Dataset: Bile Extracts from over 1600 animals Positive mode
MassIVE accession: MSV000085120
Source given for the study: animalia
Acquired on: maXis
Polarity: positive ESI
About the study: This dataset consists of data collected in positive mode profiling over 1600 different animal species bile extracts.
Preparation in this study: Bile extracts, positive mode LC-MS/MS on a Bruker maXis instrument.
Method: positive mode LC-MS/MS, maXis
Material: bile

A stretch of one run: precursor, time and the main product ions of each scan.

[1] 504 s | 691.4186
{158.966, 6}
{184.035, 4}
{184.074, 100}
{185.072, 8}
{226.950, 17}
{301.140, 34}
{352.806, 6}
{409.235, 6}
{413.256, 17}
{414.276, 12}

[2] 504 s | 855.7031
{158.959, 12}
{184.073, 100}
{184.898, 6}
{200.945, 10}
{226.947, 12}
{378.895, 7}
{413.270, 13}
{446.900, 10}
{794.596, 6}
{855.706, 22}

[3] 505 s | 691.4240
{184.076, 100}
{200.960, 7}
{216.924, 7}
{226.954, 6}
{301.136, 12}
{302.134, 6}
{352.799, 5}
{413.260, 26}
{414.282, 7}
{691.432, 6}

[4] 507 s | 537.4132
{144.065, 2}
{197.119, 2}
{200.956, 6}
{213.010, 2}
{255.105, 5}
{255.161, 11}
{282.266, 4}
{311.286, 5}
{495.284, 3}
{537.411, 100}

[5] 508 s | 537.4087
{184.896, 2}
{200.949, 4}
{224.882, 2}
{236.116, 2}
{243.126, 2}
{255.156, 14}
{256.159, 3}
{311.282, 4}
{413.259, 2}
{537.409, 100}

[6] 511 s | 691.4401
{184.075, 100}
{205.089, 24}
{223.097, 13}
{226.949, 13}
{251.089, 29}
{269.103, 31}
{413.268, 10}
{631.415, 15}
{688.452, 9}
{691.441, 67}

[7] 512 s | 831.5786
{184.074, 100}
{185.078, 15}
{200.943, 11}
{226.942, 9}
{413.266, 36}
{441.297, 36}
{442.302, 14}
{652.598, 23}
{776.555, 9}
{776.601, 18}

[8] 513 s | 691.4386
{184.073, 100}
{226.953, 13}
{233.083, 26}
{251.091, 35}
{269.101, 65}
{631.419, 24}
{632.452, 16}
{688.469, 15}
{689.487, 14}
{691.439, 86}

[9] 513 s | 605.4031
{179.071, 9}
{200.953, 17}
{207.066, 17}
{225.076, 76}
{226.074, 9}
{433.245, 12}
{493.278, 24}
{494.277, 12}
{545.378, 21}
{605.401, 100}

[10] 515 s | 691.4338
{184.074, 62}
{205.086, 43}
{233.085, 28}
{251.091, 100}
{269.100, 40}
{628.453, 24}
{631.424, 19}
{688.473, 62}
{689.478, 33}
{691.440, 81}

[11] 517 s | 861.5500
{149.064, 18}
{184.074, 75}
{415.172, 100}
{416.175, 28}
{471.234, 58}
{472.237, 17}
{527.289, 43}
{528.302, 30}
{563.241, 21}
{619.289, 16}

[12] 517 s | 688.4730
{184.074, 100}
{187.075, 11}
{205.090, 20}
{251.092, 17}
{269.103, 35}
{413.273, 20}
{516.318, 13}
{628.442, 21}
{686.456, 24}
{688.476, 49}

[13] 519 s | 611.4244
{200.950, 100}
{218.921, 7}
{252.867, 8}
{283.253, 7}
{335.250, 7}
{336.922, 19}
{362.843, 7}
{531.391, 7}
{609.427, 7}
{611.423, 42}

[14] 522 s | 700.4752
{184.074, 85}
{226.950, 30}
{256.137, 17}
{274.134, 17}
{292.146, 11}
{320.149, 41}
{321.154, 16}
{528.333, 12}
{640.455, 39}
{700.477, 100}

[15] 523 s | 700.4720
{158.964, 10}
{184.075, 100}
{226.947, 30}
{256.131, 11}
{274.135, 10}
{320.146, 26}
{321.150, 8}
{528.320, 12}
{640.447, 14}
{700.475, 65}

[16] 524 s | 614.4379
{158.969, 6}
{283.277, 5}
{390.155, 5}
{390.186, 13}
{391.183, 7}
{446.245, 5}
{502.308, 35}
{503.280, 7}
{503.320, 9}
{614.436, 100}

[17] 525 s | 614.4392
{184.889, 5}
{216.928, 8}
{226.956, 7}
{390.185, 22}
{391.186, 6}
{502.245, 8}
{502.319, 27}
{503.278, 8}
{503.316, 21}
{614.435, 100}

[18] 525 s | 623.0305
{393.970, 21}
{413.975, 21}
{415.975, 16}
{455.984, 20}
{475.992, 26}
{477.983, 52}
{540.005, 100}
{541.013, 16}
{558.015, 35}
{623.027, 89}

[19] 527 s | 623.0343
{331.944, 19}
{393.964, 25}
{413.970, 16}
{415.975, 20}
{455.992, 25}
{475.989, 31}
{477.989, 43}
{540.006, 100}
{558.019, 32}
{623.032, 92}

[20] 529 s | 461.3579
{158.953, 6}
{179.105, 10}
{182.091, 5}
{184.887, 6}
{186.909, 5}
{341.275, 5}
{459.327, 5}
{461.359, 100}

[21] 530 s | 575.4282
{184.894, 9}
{185.030, 5}
{200.948, 15}
{216.922, 4}
{295.186, 31}
{296.171, 4}
{299.126, 5}
{303.813, 6}
{533.374, 5}
{575.433, 100}

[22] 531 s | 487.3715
{184.893, 2}
{216.926, 4}
{226.951, 2}
{455.347, 85}
{456.351, 29}
{457.347, 4}
{487.373, 100}

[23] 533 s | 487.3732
{184.890, 11}
{184.979, 5}
{216.922, 8}
{226.949, 7}
{455.260, 9}
{455.348, 100}
{456.343, 20}
{457.350, 5}
{473.364, 4}
{487.369, 84}

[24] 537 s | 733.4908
{184.073, 75}
{207.104, 8}
{226.952, 19}
{279.089, 19}
{297.089, 32}
{621.358, 8}
{673.456, 18}
{674.463, 12}
{730.525, 15}
{733.485, 100}

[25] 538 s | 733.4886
{184.073, 90}
{200.950, 11}
{207.104, 14}
{226.949, 31}
{279.087, 30}
{297.097, 16}
{673.463, 19}
{674.453, 10}
{730.495, 15}
{733.487, 100}

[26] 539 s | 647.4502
{213.075, 4}
{216.922, 4}
{229.068, 7}
{261.036, 5}
{262.033, 4}
{423.178, 7}
{535.320, 27}
{536.334, 5}
{591.383, 3}
{647.449, 100}

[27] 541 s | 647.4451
{158.962, 3}
{213.077, 9}
{261.035, 17}
{262.040, 4}
{423.202, 6}
{535.326, 31}
{536.318, 11}
{537.326, 8}
{645.384, 4}
{647.450, 100}

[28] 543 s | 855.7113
{149.009, 10}
{158.962, 11}
{216.919, 10}
{226.946, 37}
{294.940, 10}
{378.891, 9}
{585.453, 9}
{599.457, 13}
{615.452, 13}
{855.705, 100}

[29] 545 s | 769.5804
{132.971, 4}
{158.965, 15}
{184.075, 9}
{200.945, 11}
{216.920, 5}
{226.953, 58}
{294.851, 5}
{294.932, 6}
{362.917, 7}
{769.582, 100}

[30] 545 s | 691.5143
{158.961, 7}
{184.073, 8}
{200.950, 8}
{216.926, 12}
{221.081, 7}
{226.950, 16}
{355.187, 7}
{411.255, 11}
{467.321, 6}
{691.509, 100}

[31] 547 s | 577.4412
{135.001, 2}
{237.145, 4}
{253.136, 2}
{295.116, 2}
{295.188, 26}
{296.196, 2}
{535.396, 3}
{536.396, 1}
{575.428, 2}
{577.439, 100}

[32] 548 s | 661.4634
{179.068, 5}
{207.067, 5}
{225.076, 44}
{377.194, 8}
{489.316, 10}
{549.337, 19}
{550.325, 6}
{601.440, 14}
{602.445, 5}
{661.463, 100}

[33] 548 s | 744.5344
{184.074, 19}
{200.951, 24}
{226.953, 15}
{233.074, 14}
{251.089, 67}
{269.101, 35}
{308.154, 17}
{684.515, 18}
{742.516, 20}
{744.537, 100}

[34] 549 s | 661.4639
{207.063, 11}
{225.076, 59}
{226.080, 8}
{377.194, 8}
{489.317, 16}
{549.334, 19}
{601.441, 17}
{602.440, 8}
{658.498, 7}
{661.464, 100}

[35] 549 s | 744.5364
{184.075, 25}
{200.952, 49}
{205.087, 20}
{251.091, 100}
{269.064, 19}
{269.100, 27}
{336.924, 22}
{687.492, 19}
{742.517, 25}
{744.534, 72}

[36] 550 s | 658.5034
{161.062, 9}
{207.066, 14}
{225.075, 100}
{377.192, 13}
{489.317, 22}
{546.376, 18}
{549.339, 30}
{601.444, 31}
{656.479, 13}
{658.496, 50}

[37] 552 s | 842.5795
{200.955, 10}
{226.952, 20}
{300.143, 10}
{318.162, 11}
{346.161, 28}
{347.164, 9}
{364.175, 8}
{782.554, 16}
{783.556, 8}
{842.577, 100}

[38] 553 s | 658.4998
{207.063, 19}
{225.073, 100}
{434.242, 14}
{489.315, 22}
{546.375, 17}
{549.338, 40}
{601.403, 15}
{601.445, 24}
{656.483, 30}
{658.496, 55}

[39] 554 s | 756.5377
{226.953, 9}
{274.142, 9}
{302.136, 7}
{320.148, 27}
{321.151, 7}
{584.404, 10}
{644.414, 12}
{696.522, 18}
{697.525, 7}
{756.536, 100}

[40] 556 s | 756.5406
{158.970, 10}
{216.925, 15}
{226.949, 18}
{256.130, 13}
{320.143, 39}
{584.389, 16}
{644.411, 13}
{696.509, 21}
{697.525, 17}
{756.535, 100}

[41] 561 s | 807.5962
{158.968, 4}
{200.953, 15}
{216.927, 5}
{226.953, 16}
{270.975, 5}
{336.922, 4}
{527.345, 4}
{569.385, 4}
{634.485, 3}
{807.593, 100}

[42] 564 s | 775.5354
{158.967, 13}
{200.953, 32}
{216.929, 10}
{226.951, 31}
{267.074, 14}
{336.919, 23}
{663.405, 20}
{664.420, 13}
{773.622, 10}
{775.538, 100}

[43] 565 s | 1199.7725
{158.964, 2}
{218.924, 2}
{237.068, 2}
{355.081, 2}
{873.644, 2}
{1197.687, 3}
{1197.756, 4}
{1199.783, 100}

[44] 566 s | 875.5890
{259.086, 10}
{287.087, 13}
{305.091, 12}
{323.113, 50}
{815.551, 14}
{872.565, 15}
{872.621, 24}
{872.738, 11}
{873.610, 22}
{875.589, 100}

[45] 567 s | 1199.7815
{565.227, 1}
{570.393, 1}
{1141.721, 1}
{1194.300, 1}
{1199.778, 100}

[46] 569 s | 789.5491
{226.954, 6}
{235.095, 8}
{251.093, 7}
{279.086, 18}
{297.098, 16}
{677.411, 7}
{729.521, 14}
{786.592, 7}
{787.575, 7}
{789.550, 100}

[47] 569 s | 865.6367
{158.968, 4}
{218.911, 5}
{226.947, 8}
{319.236, 5}
{354.893, 5}
{523.329, 3}
{585.387, 5}
{613.492, 3}
{863.608, 3}
{865.640, 100}

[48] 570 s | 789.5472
{251.091, 6}
{279.086, 17}
{297.098, 25}
{617.398, 7}
{677.418, 9}
{729.528, 16}
{730.528, 10}
{786.590, 9}
{787.586, 8}
{789.550, 100}

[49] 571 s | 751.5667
{216.925, 3}
{217.922, 1}
{218.926, 1}
{226.929, 2}
{226.954, 4}
{243.937, 1}
{352.898, 1}
{362.918, 1}
{469.305, 4}
{751.571, 100}

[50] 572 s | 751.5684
{158.962, 1}
{216.909, 1}
{226.951, 2}
{427.261, 1}
{469.242, 1}
{469.313, 4}
{470.292, 2}
{684.547, 1}
{709.529, 1}
{751.566, 100}

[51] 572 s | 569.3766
{120.991, 2}
{158.963, 23}
{200.953, 3}
{226.949, 17}
{230.019, 2}
{261.035, 16}
{262.042, 5}
{284.297, 2}
{312.318, 2}
{569.377, 100}

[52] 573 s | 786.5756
{207.101, 12}
{226.951, 22}
{279.086, 61}
{297.093, 100}
{353.160, 15}
{617.406, 12}
{677.415, 17}
{678.413, 16}
{729.526, 30}
{786.585, 45}

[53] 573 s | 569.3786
{158.965, 6}
{162.053, 1}
{200.945, 1}
{203.025, 1}
{226.950, 9}
{227.957, 1}
{261.037, 21}
{262.040, 2}
{282.289, 1}
{569.376, 100}

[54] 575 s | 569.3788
{158.932, 2}
{158.967, 25}
{200.950, 2}
{203.040, 2}
{226.950, 19}
{227.950, 3}
{261.038, 15}
{311.294, 2}
{362.925, 2}
{569.380, 100}

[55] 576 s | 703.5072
{158.967, 8}
{184.077, 3}
{226.951, 28}
{286.144, 4}
{479.200, 3}
{479.260, 6}
{591.386, 21}
{592.384, 6}
{593.383, 2}
{703.509, 100}

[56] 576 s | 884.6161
{158.964, 13}
{216.918, 12}
{226.950, 38}
{270.972, 16}
{319.226, 17}
{404.920, 22}
{824.598, 13}
{881.733, 15}
{882.737, 13}
{884.622, 100}

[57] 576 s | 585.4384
{158.975, 9}
{176.071, 7}
{200.960, 6}
{216.925, 5}
{217.010, 4}
{226.948, 14}
{243.952, 6}
{247.087, 5}
{529.383, 9}
{585.446, 100}

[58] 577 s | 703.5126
{158.966, 5}
{226.951, 24}
{322.161, 2}
{333.060, 3}
{367.134, 3}
{479.260, 10}
{591.386, 29}
{592.387, 10}
{593.390, 3}
{703.514, 100}

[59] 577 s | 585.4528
{132.986, 6}
{158.962, 11}
{184.887, 5}
{200.955, 7}
{226.950, 7}
{242.851, 9}
{529.354, 7}
{529.393, 5}
{530.376, 7}
{585.447, 100}

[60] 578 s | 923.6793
{158.967, 13}
{216.925, 8}
{226.949, 24}
{311.929, 7}
{362.928, 7}
{857.719, 6}
{919.672, 6}
{920.605, 5}
{921.566, 5}
{923.676, 100}

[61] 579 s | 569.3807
{102.099, 6}
{158.965, 69}
{184.874, 5}
{200.953, 11}
{226.952, 100}
{227.961, 8}
{232.972, 5}
{260.988, 8}
{262.040, 5}
{569.380, 81}

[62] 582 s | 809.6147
{158.969, 1}
{184.077, 2}
{200.956, 3}
{216.922, 2}
{226.950, 2}
{227.955, 1}
{404.919, 1}
{527.346, 3}
{528.369, 1}
{809.610, 100}

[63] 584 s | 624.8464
{158.966, 14}
{216.922, 23}
{218.919, 12}
{226.955, 28}
{261.037, 32}
{393.977, 8}
{477.968, 8}
{540.005, 18}
{622.027, 100}
{623.013, 13}

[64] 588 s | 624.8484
{158.965, 19}
{216.926, 14}
{218.920, 12}
{226.948, 21}
{261.037, 18}
{455.985, 10}
{477.980, 9}
{540.010, 14}
{622.028, 100}
{623.040, 23}

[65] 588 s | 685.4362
{685.436, 100}

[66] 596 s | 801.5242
{158.964, 35}
{216.921, 11}
{226.952, 100}
{270.975, 23}
{299.126, 10}
{523.375, 16}
{689.394, 12}
{798.459, 13}
{799.639, 9}
{801.529, 56}

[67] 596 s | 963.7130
{200.959, 3}
{216.923, 4}
{226.955, 12}
{299.192, 3}
{352.888, 7}
{362.921, 3}
{420.879, 4}
{430.899, 2}
{488.870, 2}
{963.713, 100}

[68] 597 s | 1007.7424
{164.924, 7}
{216.920, 8}
{226.952, 49}
{294.948, 10}
{336.930, 7}
{362.912, 10}
{430.918, 22}
{871.745, 10}
{872.748, 9}
{1007.736, 100}

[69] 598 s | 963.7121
{135.007, 3}
{216.923, 6}
{226.953, 24}
{294.939, 6}
{352.904, 5}
{362.921, 5}
{420.879, 8}
{488.882, 4}
{555.351, 3}
{963.717, 100}

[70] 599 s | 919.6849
{158.967, 2}
{200.940, 2}
{226.952, 10}
{294.939, 2}
{351.104, 4}
{916.703, 2}
{917.531, 2}
{917.636, 14}
{917.793, 2}
{919.686, 100}

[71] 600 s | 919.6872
{158.968, 3}
{216.917, 3}
{226.948, 9}
{333.113, 2}
{351.106, 5}
{420.869, 2}
{915.754, 2}
{917.626, 11}
{917.786, 3}
{919.684, 100}

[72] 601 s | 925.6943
{200.951, 3}
{226.948, 10}
{294.937, 2}
{312.039, 2}
{351.250, 2}
{362.878, 2}
{362.910, 2}
{857.716, 2}
{921.693, 2}
{925.689, 100}

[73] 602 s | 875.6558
{158.961, 4}
{216.926, 4}
{226.948, 16}
{321.242, 5}
{615.489, 7}
{871.724, 19}
{872.661, 4}
{872.741, 22}
{873.738, 12}
{875.657, 100}

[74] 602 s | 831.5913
{158.963, 15}
{200.949, 7}
{216.925, 18}
{226.951, 66}
{285.095, 7}
{352.891, 7}
{362.924, 11}
{719.453, 18}
{720.463, 8}
{831.602, 100}

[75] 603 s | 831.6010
{158.967, 9}
{200.960, 5}
{216.921, 9}
{226.947, 28}
{362.930, 7}
{430.921, 6}
{719.476, 10}
{720.498, 7}
{829.665, 6}
{831.597, 100}

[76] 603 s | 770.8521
{158.964, 27}
{200.949, 5}
{226.951, 100}
{227.911, 4}
{292.964, 3}
{294.931, 7}
{362.924, 11}
{430.912, 8}
{566.867, 3}
{767.602, 3}

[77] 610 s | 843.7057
{200.950, 13}
{216.922, 12}
{226.952, 40}
{243.939, 12}
{293.197, 9}
{321.233, 14}
{336.921, 8}
{362.922, 9}
{587.456, 11}
{843.717, 100}

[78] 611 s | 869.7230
{158.970, 11}
{226.951, 46}
{319.216, 20}
{320.222, 6}
{321.236, 15}
{362.913, 6}
{551.504, 6}
{613.483, 13}
{615.475, 11}
{869.721, 100}

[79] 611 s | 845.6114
{200.957, 13}
{226.950, 16}
{279.088, 12}
{297.088, 19}
{321.235, 8}
{587.471, 8}
{785.597, 13}
{842.630, 10}
{843.695, 59}
{845.609, 100}

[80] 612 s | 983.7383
{158.971, 7}
{215.164, 3}
{216.923, 3}
{226.908, 4}
{226.952, 17}
{289.044, 2}
{310.925, 3}
{362.926, 4}
{641.150, 3}
{983.739, 100}

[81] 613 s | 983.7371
{158.961, 3}
{200.948, 5}
{216.928, 3}
{226.950, 13}
{336.927, 4}
{420.878, 2}
{430.905, 2}
{844.715, 3}
{845.634, 2}
{983.735, 100}

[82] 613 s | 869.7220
{158.967, 8}
{226.952, 25}
{294.935, 9}
{319.220, 17}
{321.237, 9}
{362.905, 7}
{430.896, 7}
{613.473, 13}
{615.497, 8}
{869.716, 100}

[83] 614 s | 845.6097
{207.105, 7}
{226.954, 11}
{279.091, 13}
{297.092, 30}
{673.450, 8}
{785.601, 12}
{842.641, 10}
{843.670, 30}
{843.709, 37}
{845.611, 100}

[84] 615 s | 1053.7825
{216.927, 8}
{226.900, 3}
{226.955, 14}
{309.281, 6}
{314.995, 2}
{320.868, 4}
{362.926, 3}
{543.921, 2}
{871.736, 3}
{1053.788, 100}

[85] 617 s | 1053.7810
{158.970, 6}
{218.929, 4}
{226.926, 8}
{226.949, 21}
{294.917, 4}
{310.285, 5}
{362.918, 7}
{446.902, 3}
{846.622, 3}
{1053.787, 100}

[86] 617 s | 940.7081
{158.966, 26}
{226.948, 83}
{294.937, 21}
{362.917, 15}
{869.727, 33}
{870.733, 12}
{871.745, 36}
{872.687, 14}
{872.740, 23}
{940.700, 100}

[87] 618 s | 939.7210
{226.919, 10}
{226.953, 45}
{294.931, 11}
{362.930, 16}
{430.916, 8}
{869.716, 15}
{870.709, 11}
{870.752, 18}
{871.735, 32}
{939.709, 100}

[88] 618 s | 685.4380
{176.064, 8}
{216.926, 9}
{218.913, 9}
{226.953, 25}
{239.092, 13}
{280.997, 7}
{298.260, 7}
{617.508, 7}
{618.526, 7}
{685.444, 100}

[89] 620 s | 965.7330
{158.970, 3}
{216.922, 3}
{226.955, 6}
{309.281, 2}
{310.274, 1}
{352.902, 3}
{420.883, 2}
{421.860, 1}
{422.886, 2}
{965.734, 100}

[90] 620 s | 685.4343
{158.971, 9}
{216.923, 7}
{218.914, 7}
{226.953, 14}
{243.946, 6}
{270.981, 5}
{479.313, 5}
{549.474, 5}
{618.518, 5}
{685.436, 100}

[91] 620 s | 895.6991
{158.970, 16}
{216.928, 10}
{226.952, 45}
{270.972, 7}
{294.940, 6}
{319.223, 14}
{420.861, 9}
{420.893, 7}
{430.914, 7}
{895.688, 100}

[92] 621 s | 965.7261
{216.922, 1}
{226.953, 5}
{309.283, 1}
{310.272, 1}
{352.899, 2}
{362.909, 1}
{420.882, 2}
{430.917, 2}
{897.746, 1}
{965.729, 100}

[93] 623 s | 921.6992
{158.964, 1}
{216.920, 2}
{226.950, 5}
{243.956, 1}
{309.270, 1}
{362.922, 1}
{379.922, 1}
{430.911, 2}
{918.753, 2}
{921.700, 100}

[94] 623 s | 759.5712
{216.924, 10}
{226.949, 22}
{352.890, 4}
{517.309, 3}
{535.316, 6}
{536.319, 3}
{647.349, 4}
{647.451, 19}
{648.450, 7}
{759.571, 100}

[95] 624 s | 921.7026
{158.965, 1}
{200.954, 1}
{226.945, 3}
{243.942, 1}
{362.935, 1}
{430.915, 1}
{917.767, 1}
{918.746, 1}
{918.784, 2}
{921.702, 100}

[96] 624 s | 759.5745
{158.963, 5}
{216.906, 3}
{216.926, 7}
{218.921, 3}
{226.953, 17}
{352.891, 3}
{535.319, 5}
{647.445, 18}
{648.454, 8}
{759.573, 100}

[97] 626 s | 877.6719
{200.952, 6}
{216.916, 2}
{226.944, 10}
{270.972, 2}
{336.929, 6}
{404.908, 2}
{473.903, 2}
{874.685, 2}
{875.740, 3}
{877.678, 100}

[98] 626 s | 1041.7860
{158.964, 14}
{226.954, 44}
{294.941, 14}
{336.927, 6}
{362.928, 21}
{430.889, 22}
{430.913, 25}
{498.904, 9}
{566.874, 7}
{1041.776, 100}

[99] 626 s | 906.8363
{158.967, 5}
{216.911, 4}
{226.898, 6}
{226.953, 100}
{294.940, 15}
{298.032, 4}
{362.929, 37}
{430.910, 25}
{902.771, 5}
{903.759, 5}

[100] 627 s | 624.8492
{158.964, 20}
{200.955, 11}
{216.924, 15}
{226.954, 23}
{477.993, 10}
{540.002, 22}
{558.010, 9}
{622.029, 100}
{623.016, 14}
{623.042, 14}
